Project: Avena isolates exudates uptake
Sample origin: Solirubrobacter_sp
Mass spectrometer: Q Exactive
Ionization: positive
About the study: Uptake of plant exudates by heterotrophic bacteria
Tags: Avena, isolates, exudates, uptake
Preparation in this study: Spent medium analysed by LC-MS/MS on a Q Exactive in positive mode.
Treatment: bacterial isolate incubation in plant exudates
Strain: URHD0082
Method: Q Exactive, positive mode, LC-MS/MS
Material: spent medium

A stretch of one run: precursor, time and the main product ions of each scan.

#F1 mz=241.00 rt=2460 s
mz:56.9927 int:71
mz:57.0240 int:87
mz:60.0454 int:466
mz:62.9828 int:84
mz:213.9930 int:968
mz:223.9782 int:562
mz:232.0034 int:999

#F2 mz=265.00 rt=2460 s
mz:223.9775 int:345
mz:241.9881 int:999
mz:256.0035 int:229

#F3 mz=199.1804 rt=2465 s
mz:69.0709 int:136
mz:74.0974 int:999
mz:93.0709 int:23
mz:100.0765 int:226
mz:111.1174 int:111
mz:199.1813 int:197

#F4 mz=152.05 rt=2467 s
mz:58.0662 int:308
mz:59.0740 int:326
mz:63.9913 int:29
mz:83.9420 int:33
mz:152.0477 int:999

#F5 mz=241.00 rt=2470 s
mz:60.0454 int:137
mz:87.9676 int:77
mz:122.8691 int:96
mz:165.1962 int:105
mz:213.9926 int:999
mz:223.9775 int:523
mz:226.2661 int:88
mz:232.0043 int:819

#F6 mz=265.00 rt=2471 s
mz:196.9680 int:21
mz:223.9776 int:410
mz:241.9880 int:999
mz:256.0038 int:282

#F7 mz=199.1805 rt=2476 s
mz:69.0710 int:173
mz:72.0455 int:22
mz:74.0974 int:999
mz:83.0866 int:28
mz:100.0764 int:310
mz:111.1174 int:134
mz:199.1812 int:284

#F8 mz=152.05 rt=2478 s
mz:58.0663 int:313
mz:59.0739 int:345
mz:61.9419 int:38
mz:152.0479 int:999

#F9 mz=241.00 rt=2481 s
mz:71.9873 int:78
mz:83.0109 int:76
mz:87.0137 int:85
mz:164.0081 int:89
mz:195.1794 int:93
mz:213.9933 int:999
mz:223.9779 int:371
mz:224.9259 int:88
mz:232.0038 int:973

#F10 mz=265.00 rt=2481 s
mz:223.9774 int:371
mz:223.9975 int:21
mz:241.9883 int:999
mz:256.0042 int:210

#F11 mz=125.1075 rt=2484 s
mz:56.0204 int:35
mz:57.8885 int:36
mz:71.9077 int:42
mz:111.0213 int:315
mz:125.1079 int:999

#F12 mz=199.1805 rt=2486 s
mz:69.0709 int:163
mz:74.0974 int:999
mz:100.0765 int:271
mz:111.1173 int:97
mz:199.1819 int:256

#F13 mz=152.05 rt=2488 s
mz:58.0661 int:215
mz:59.0740 int:334
mz:148.1242 int:43
mz:152.0477 int:999

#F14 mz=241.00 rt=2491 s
mz:148.8501 int:30
mz:160.8246 int:29
mz:213.9927 int:262
mz:223.9765 int:126
mz:232.0035 int:206
mz:241.0039 int:999

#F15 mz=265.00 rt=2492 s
mz:223.9770 int:334
mz:241.9882 int:999
mz:256.0030 int:216

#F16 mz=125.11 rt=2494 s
mz:83.9236 int:29
mz:111.0211 int:190
mz:125.1078 int:999

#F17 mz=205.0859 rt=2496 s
mz:57.0710 int:201
mz:116.0533 int:148
mz:122.9841 int:30
mz:149.0238 int:999

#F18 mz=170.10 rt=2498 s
mz:72.0453 int:592
mz:83.0862 int:88
mz:89.0717 int:999
mz:170.0969 int:899

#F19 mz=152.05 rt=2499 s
mz:55.9865 int:48
mz:56.9226 int:48
mz:58.0662 int:271
mz:59.0740 int:266
mz:61.9980 int:59
mz:152.0476 int:999

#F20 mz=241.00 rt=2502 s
mz:136.9203 int:36
mz:196.9653 int:34
mz:213.9926 int:259
mz:223.9773 int:165
mz:232.0031 int:182
mz:233.7888 int:35
mz:241.0040 int:999

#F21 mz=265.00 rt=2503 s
mz:196.9660 int:25
mz:223.9772 int:367
mz:241.9879 int:999
mz:256.0039 int:279
mz:265.0040 int:875

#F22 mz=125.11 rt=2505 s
mz:62.9589 int:18
mz:69.0456 int:29
mz:110.0844 int:18
mz:111.0211 int:134
mz:122.0892 int:23
mz:125.1078 int:999

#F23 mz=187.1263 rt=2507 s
mz:83.0862 int:156
mz:88.0223 int:999
mz:104.9929 int:50
mz:142.0679 int:31
mz:187.1267 int:440

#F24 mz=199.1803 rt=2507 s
mz:69.0709 int:139
mz:74.0973 int:999
mz:83.0864 int:32
mz:100.0764 int:311
mz:111.1174 int:153
mz:199.1816 int:214

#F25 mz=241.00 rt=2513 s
mz:69.9993 int:106
mz:87.9270 int:106
mz:160.9041 int:120
mz:179.1785 int:128
mz:213.9928 int:999
mz:223.9769 int:271
mz:232.0033 int:631

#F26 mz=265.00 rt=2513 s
mz:223.9774 int:324
mz:241.9880 int:999
mz:256.0039 int:300
mz:265.0040 int:783

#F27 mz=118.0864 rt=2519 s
mz:58.0662 int:117
mz:59.0501 int:27
mz:59.0740 int:96
mz:90.0381 int:37
mz:118.0868 int:999

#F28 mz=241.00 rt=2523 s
mz:73.0898 int:148
mz:123.0786 int:157
mz:213.9925 int:999
mz:232.0031 int:401

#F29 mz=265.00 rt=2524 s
mz:196.9666 int:27
mz:223.9778 int:339
mz:241.9881 int:999
mz:256.0034 int:318
mz:265.0040 int:776

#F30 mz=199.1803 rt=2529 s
mz:69.0708 int:146
mz:70.8879 int:25
mz:72.0452 int:21
mz:74.0974 int:999
mz:83.0864 int:31
mz:83.9645 int:25
mz:100.0764 int:303
mz:101.0798 int:25
mz:111.1175 int:115
mz:199.1814 int:248
